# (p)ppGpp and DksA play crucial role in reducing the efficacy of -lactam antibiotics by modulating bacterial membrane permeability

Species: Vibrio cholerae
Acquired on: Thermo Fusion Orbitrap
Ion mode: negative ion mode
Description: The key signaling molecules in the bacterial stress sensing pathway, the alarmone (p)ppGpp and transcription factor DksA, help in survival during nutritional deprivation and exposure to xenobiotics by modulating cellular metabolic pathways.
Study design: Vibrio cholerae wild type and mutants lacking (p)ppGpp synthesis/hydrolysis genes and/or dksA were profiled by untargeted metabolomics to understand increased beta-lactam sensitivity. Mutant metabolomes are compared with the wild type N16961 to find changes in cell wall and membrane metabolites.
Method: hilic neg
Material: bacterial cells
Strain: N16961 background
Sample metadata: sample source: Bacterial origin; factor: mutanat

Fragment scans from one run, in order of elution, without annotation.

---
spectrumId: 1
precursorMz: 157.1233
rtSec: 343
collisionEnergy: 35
productMz: [59.014]
h: [100]

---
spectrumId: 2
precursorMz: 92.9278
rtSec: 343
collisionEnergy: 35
productMz: [55.018,59.013,64.006,65.014,73.874]
h: [55,79,79,100,50]

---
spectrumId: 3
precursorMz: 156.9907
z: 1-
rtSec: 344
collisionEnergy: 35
productMz: [59.014]
h: [100]

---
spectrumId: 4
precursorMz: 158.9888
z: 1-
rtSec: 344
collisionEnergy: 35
productMz: [59.014,61.018]
h: [100,6]

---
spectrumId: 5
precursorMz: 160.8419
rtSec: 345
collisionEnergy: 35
productMz: [59.013,69.077,73.010,160.842]
h: [100,28,26,39]

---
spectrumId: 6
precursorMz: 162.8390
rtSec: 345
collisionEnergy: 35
productMz: [51.836,54.520,61.988,81.192,87.624,153.475,162.838]
h: [39,39,84,39,47,44,100]

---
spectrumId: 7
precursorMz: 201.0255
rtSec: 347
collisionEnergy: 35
productMz: [59.014,87.019,115.063,116.096,149.989,149.997,150.004,150.018]
h: [100,10,10,10,13,15,13,11]

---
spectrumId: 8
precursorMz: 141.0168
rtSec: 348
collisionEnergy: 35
productMz: [59.014]
h: [100]

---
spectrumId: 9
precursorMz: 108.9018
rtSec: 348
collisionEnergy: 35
productMz: [57.450,61.329,69.648,73.334,75.848,87.635,94.649,96.818]
h: [91,100,99,82,81,87,87,83]

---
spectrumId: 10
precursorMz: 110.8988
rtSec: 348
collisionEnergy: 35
productMz: [62.125,75.844,78.959,83.657,84.748,100.063,102.649]
h: [64,52,100,49,48,53,53]

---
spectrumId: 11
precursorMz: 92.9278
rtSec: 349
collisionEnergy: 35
productMz: [59.013,65.014,66.096]
h: [97,100,43]

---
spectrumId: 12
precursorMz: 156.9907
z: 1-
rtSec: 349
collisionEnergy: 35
productMz: [59.014]
h: [100]

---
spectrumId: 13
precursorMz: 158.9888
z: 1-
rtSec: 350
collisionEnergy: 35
productMz: [59.014,61.018]
h: [100,5]

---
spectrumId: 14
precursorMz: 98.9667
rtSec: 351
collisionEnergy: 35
productMz: [56.752,60.993,78.846,81.494,88.358,88.660,97.061]
h: [30,100,33,43,34,37,28]

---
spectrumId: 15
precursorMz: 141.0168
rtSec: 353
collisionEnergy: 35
productMz: [59.014]
h: [100]

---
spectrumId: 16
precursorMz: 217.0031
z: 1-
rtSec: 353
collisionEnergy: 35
productMz: [59.013,174.992,217.002]
h: [100,26,7]

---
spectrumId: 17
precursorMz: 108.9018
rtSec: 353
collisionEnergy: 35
productMz: [50.216,51.063,51.292,64.259,69.437,76.257]
h: [71,80,78,79,100,81]

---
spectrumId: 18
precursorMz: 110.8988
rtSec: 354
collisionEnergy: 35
productMz: [51.027,60.348,78.959]
h: [42,39,100]

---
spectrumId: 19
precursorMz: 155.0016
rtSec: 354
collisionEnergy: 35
productMz: [59.014]
h: [100]

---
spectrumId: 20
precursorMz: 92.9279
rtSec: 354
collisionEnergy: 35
productMz: [54.169,59.013,63.209,65.014,65.698,67.538,76.266,79.492,87.779]
h: [34,73,42,100,31,34,35,37,42]

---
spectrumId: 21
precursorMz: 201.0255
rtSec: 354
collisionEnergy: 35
productMz: [59.014,65.919,75.963,79.075,91.876,93.123,101.016]
h: [100,12,13,13,11,12,11]

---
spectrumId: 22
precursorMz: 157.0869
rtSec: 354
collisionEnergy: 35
productMz: [59.014]
h: [100]

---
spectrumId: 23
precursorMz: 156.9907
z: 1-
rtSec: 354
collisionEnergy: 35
productMz: [59.014]
h: [100]

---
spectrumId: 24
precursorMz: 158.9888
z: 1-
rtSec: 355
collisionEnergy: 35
productMz: [59.014,60.017,61.018]
h: [100,4,6]

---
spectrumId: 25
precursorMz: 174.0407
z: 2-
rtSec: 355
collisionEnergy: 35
productMz: [58.030,59.014,71.013,86.061,88.040,112.040,114.019,115.003,128.035,130.051,156.030,174.040]
h: [36,14,5,11,100,11,10,8,26,26,9,19]

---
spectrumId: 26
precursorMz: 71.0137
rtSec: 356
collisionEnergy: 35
productMz: [61.626]
h: [100]

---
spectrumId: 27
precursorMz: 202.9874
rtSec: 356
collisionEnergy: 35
productMz: [59.013,60.321,77.760,128.323,129.348,143.107,162.642,170.270,174.992,187.435,192.535]
h: [88,47,48,42,39,100,44,50,58,36,39]

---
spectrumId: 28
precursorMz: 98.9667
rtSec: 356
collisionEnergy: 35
productMz: [60.993,73.578,83.673,87.651]
h: [100,50,52,56]

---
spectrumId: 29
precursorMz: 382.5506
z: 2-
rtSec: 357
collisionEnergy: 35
productMz: [78.959,96.969,134.047,158.925,174.980,211.001,272.957,315.023,339.078,346.055,357.089,408.011,419.045,686.138]
h: [100,9,46,14,6,8,5,5,13,4,4,5,5,10]

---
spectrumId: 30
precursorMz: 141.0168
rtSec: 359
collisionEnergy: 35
productMz: [59.014]
h: [100]

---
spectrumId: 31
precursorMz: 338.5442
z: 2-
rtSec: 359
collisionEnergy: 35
productMz: [78.959,89.024,96.969,100.040,111.020,128.035,142.050,146.045,158.925,176.936,272.957,274.093,282.038,290.968,323.028,354.060,384.983,402.994]
h: [100,31,29,13,72,6,16,10,60,6,12,29,10,7,7,12,5,34]

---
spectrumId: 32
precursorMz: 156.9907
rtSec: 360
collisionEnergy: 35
productMz: [59.014]
h: [100]

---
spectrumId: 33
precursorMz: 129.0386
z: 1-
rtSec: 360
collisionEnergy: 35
productMz: [52.832,56.883,66.311,75.192,85.029,85.032,86.342,96.574,113.270]
h: [75,74,75,100,100,83,76,95,86]

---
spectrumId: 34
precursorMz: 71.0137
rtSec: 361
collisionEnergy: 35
productMz: [51.731]
h: [100]

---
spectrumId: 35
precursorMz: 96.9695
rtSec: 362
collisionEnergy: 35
productMz: [60.993,78.959,79.957]
h: [14,60,100]

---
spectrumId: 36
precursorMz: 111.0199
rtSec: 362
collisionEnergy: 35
productMz: [67.061,78.959,82.104,93.115,94.887,106.954,111.019]
h: [19,100,20,20,20,22,77]

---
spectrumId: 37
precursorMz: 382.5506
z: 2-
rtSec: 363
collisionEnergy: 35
productMz: [51.275,60.273,78.959,96.969,134.047,146.045,158.925,173.555,185.306,189.011,241.680,315.023,339.079,361.737,391.447,419.044,545.015,686.140]
h: [6,5,100,14,46,9,15,8,5,5,5,8,11,6,5,6,5,8]

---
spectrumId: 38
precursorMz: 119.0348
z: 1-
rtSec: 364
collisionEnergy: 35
productMz: [59.014]
h: [100]

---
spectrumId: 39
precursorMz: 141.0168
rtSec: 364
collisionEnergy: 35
productMz: [59.014]
h: [100]

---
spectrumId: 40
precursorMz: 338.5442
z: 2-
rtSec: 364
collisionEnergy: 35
productMz: [58.735,78.959,89.024,96.969,100.040,111.020,123.673,142.050,143.118,146.045,158.925,168.990,173.554,176.935,272.957,274.092,282.038,402.995]
h: [9,100,30,77,15,73,9,12,8,27,51,12,17,12,13,21,12,30]

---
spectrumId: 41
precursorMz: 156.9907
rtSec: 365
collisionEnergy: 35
productMz: [59.014]
h: [100]

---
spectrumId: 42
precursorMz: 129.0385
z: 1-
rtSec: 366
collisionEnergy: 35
productMz: [52.665,53.647,55.557,56.771,60.352,72.116,85.029,85.066]
h: [67,57,70,68,70,64,100,70]

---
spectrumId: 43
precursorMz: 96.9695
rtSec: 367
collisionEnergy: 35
productMz: [60.993,78.959,79.957]
h: [8,100,50]

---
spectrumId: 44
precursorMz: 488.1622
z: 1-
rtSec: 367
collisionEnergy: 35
productMz: [102.056,128.035,146.045]
h: [21,24,100]

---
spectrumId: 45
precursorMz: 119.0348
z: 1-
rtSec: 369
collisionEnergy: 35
productMz: [59.014]
h: [100]

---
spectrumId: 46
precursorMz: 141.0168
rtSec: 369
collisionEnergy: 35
productMz: [59.014]
h: [100]

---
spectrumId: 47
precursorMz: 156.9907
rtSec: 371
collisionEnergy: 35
productMz: [59.014]
h: [100]

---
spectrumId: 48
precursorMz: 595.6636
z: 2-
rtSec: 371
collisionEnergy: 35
productMz: [78.959,88.040,96.969,111.020,128.035,158.925,176.935,272.957,305.018,323.028,384.984,402.994,442.194,586.657,595.663,603.262,604.265,788.331]
h: [63,5,11,15,5,35,7,18,10,11,17,41,15,4,100,15,5,12]

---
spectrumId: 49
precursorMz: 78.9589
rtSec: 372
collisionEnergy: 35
productMz: [56.574,66.090,67.247,78.959]
h: [5,6,6,100]

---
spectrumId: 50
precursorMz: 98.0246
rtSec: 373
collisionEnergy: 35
productMz: [78.959,79.033,88.923,98.024,98.028]
h: [100,6,7,32,7]

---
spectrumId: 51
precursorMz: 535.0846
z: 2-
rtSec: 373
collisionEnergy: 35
productMz: [78.959,96.969,128.035,134.047,143.046,158.925,173.543,272.088,272.956,339.079,371.051,408.012,535.083,798.083]
h: [100,15,14,7,13,14,8,6,6,5,6,19,19,6]

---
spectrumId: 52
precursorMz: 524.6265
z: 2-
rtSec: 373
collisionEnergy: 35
productMz: [78.959,96.969,111.020,128.035,128.071,158.925,171.077,189.088,272.957,300.120,305.018,323.028,384.984,402.994,461.189,515.620,524.625,646.256]
h: [69,17,20,34,13,44,11,64,29,25,11,18,32,78,14,18,100,20]

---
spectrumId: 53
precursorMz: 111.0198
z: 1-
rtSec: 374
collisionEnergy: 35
productMz: [73.915,78.959,103.936,111.019]
h: [18,100,19,71]

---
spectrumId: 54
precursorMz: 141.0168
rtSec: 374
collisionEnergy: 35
productMz: [59.014]
h: [100]

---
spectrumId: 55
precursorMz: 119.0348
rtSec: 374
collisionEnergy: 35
productMz: [59.014]
h: [100]

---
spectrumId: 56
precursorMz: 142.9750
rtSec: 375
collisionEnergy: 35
productMz: [59.014]
h: [100]

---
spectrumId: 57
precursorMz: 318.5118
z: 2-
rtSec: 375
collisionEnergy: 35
productMz: [61.898,78.959,96.969,134.047,149.992,149.999,150.016,158.925,171.006,173.554,174.980,192.990,228.829,229.012,238.972,283.070,290.967,333.651]
h: [8,100,83,70,9,13,8,26,25,13,14,10,8,12,8,9,17,9]

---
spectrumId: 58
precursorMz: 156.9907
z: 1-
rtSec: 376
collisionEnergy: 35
productMz: [59.014]
h: [100]

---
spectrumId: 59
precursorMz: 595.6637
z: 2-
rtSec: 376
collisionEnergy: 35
productMz: [78.959,88.040,96.969,111.019,158.925,176.935,211.001,252.847,272.957,305.018,323.028,384.983,402.994,403.998,442.194,595.663,603.263,788.331]
h: [60,7,18,18,29,6,7,8,21,7,9,19,26,6,10,100,11,11]

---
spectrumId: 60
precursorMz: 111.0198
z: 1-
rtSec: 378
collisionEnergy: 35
productMz: [50.966,66.008,75.064,78.959,89.022,104.924,111.020]
h: [20,16,17,47,18,22,100]

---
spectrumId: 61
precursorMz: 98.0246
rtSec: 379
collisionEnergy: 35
productMz: [78.959,98.024]
h: [100,6]

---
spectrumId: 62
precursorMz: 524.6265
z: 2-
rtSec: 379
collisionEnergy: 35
productMz: [55.412,56.964,59.198,68.807,78.958,114.234,128.035,131.341,158.079,189.088,202.217,218.030,384.985,402.995,421.981,516.449,524.627,817.055]
h: [30,28,28,29,100,27,42,28,27,86,31,34,47,100,30,30,78,38]

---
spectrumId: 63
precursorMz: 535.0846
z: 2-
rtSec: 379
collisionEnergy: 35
productMz: [78.959,96.969,99.901,104.185,128.035,143.046,158.924,206.156,259.022,272.088,365.901,407.183,408.012,505.032,535.085,794.454,991.213,1030.796]
h: [100,30,8,9,14,12,10,8,10,9,9,9,13,8,17,9,10,9]

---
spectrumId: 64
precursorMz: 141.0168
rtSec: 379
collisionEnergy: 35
productMz: [59.014]
h: [100]

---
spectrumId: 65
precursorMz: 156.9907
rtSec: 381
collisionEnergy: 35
productMz: [59.014]
h: [100]

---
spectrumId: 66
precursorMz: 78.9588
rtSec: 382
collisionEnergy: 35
productMz: [50.666,52.874,54.934,55.395,57.555,57.740,62.964,72.656,78.959]
h: [2,2,2,2,2,2,5,2,100]

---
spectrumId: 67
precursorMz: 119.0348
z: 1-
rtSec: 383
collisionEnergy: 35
productMz: [59.014]
h: [100]

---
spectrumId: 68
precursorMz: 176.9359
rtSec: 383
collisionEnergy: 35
productMz: [50.599,50.768,54.127,54.814,54.848,59.013,59.200,62.874,65.854,78.959,92.826,125.506,150.016,160.263]
h: [8,9,9,9,9,16,10,10,11,100,9,10,11,11]

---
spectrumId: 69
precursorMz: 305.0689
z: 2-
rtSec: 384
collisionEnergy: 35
productMz: [62.824,74.024,88.278,96.969,99.056,128.035,133.014,143.046,150.001,243.743,252.195,272.089,277.457,337.151,339.281,353.193,396.407,466.078]
h: [27,36,26,41,26,100,36,95,36,29,25,52,26,27,28,26,26,29]

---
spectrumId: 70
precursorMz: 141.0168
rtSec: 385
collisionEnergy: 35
productMz: [59.014]
h: [100]

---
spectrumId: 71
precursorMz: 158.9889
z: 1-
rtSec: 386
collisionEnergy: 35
productMz: [59.014,61.018]
h: [100,6]

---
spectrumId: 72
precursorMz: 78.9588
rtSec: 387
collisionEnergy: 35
productMz: [52.962,55.145,55.649,62.964,75.112,77.177,78.959]
h: [3,3,3,4,3,3,100]

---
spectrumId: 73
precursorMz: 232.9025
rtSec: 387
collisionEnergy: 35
productMz: [59.014,78.959,96.969]
h: [16,77,100]

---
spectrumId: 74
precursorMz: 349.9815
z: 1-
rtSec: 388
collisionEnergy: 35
productMz: [78.958,96.969,140.011,149.982,149.988,150.004,150.011,214.048,258.857,282.241,316.660]
h: [60,18,51,18,23,33,20,100,15,19,18]
